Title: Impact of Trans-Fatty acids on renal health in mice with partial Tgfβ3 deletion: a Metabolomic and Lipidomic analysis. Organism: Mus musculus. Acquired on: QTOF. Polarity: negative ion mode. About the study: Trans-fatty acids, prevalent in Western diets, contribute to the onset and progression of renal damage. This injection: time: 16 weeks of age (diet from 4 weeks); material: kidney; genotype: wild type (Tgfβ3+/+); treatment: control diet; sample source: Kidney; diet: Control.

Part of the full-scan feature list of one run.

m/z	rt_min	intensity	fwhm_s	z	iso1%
330.031	11.24	1.3e3	156	-	-
799.141	11.26	1.6e3	185	-	-
311.960	11.29	9.9e2	9	-	-
846.500	11.32	1.7e3	14	1	55
301.932	11.34	1.7e3	243	-	-
258.916	11.34	9.1e2	14	-	-
974.604	11.41	1.3e3	17	-	-
671.030	11.41	1.0e3	248	-	-
841.502	11.47	2.3e3	15	1	60
818.066	11.49	2.4e3	250	-	-
685.529	11.51	1.8e3	30	1	45
881.523	11.52	1.1e3	30	-	-
760.558	11.52	1.0e3	15	1	52
890.473	11.52	1.0e3	24	-	-
625.107	11.52	9.3e2	217	-	-
241.058	11.56	1.0e3	53	-	-
793.502	11.57	1.8e3	15	1	64
311.962	11.57	1.1e3	24	-	-
300.936	11.57	1.1e3	94	-	-
248.080	11.57	1.0e3	25	-	-
401.975	11.59	1.0e3	254	-	-
293.987	11.61	2.5e3	249	-	-
878.087	11.61	1.2e3	208	-	-
830.094	11.62	2.1e3	326	-	-
374.955	11.64	2.7e3	239	-	-
176.952	11.64	1.1e3	83	-	-
262.859	11.66	1.1e3	129	-	-
244.973	11.66	9.9e2	147	-	-
746.045	11.67	1.5e3	250	-	-
523.989	11.67	1.5e3	237	-	-
821.064	11.72	1.2e3	241	-	-
292.982	11.74	9.2e2	63	-	-
765.575	11.76	1.2e3	26	1	45
281.967	11.77	9.5e2	109	-	-
162.839	11.79	1.2e3	238	-	-
734.553	11.81	1.8e3	26	-	-
218.868	11.81	1.3e3	115	-	-
311.962	11.81	1.2e3	79	-	-
460.002	11.82	2.0e3	251	-	-
363.928	11.82	1.4e3	166	-	-
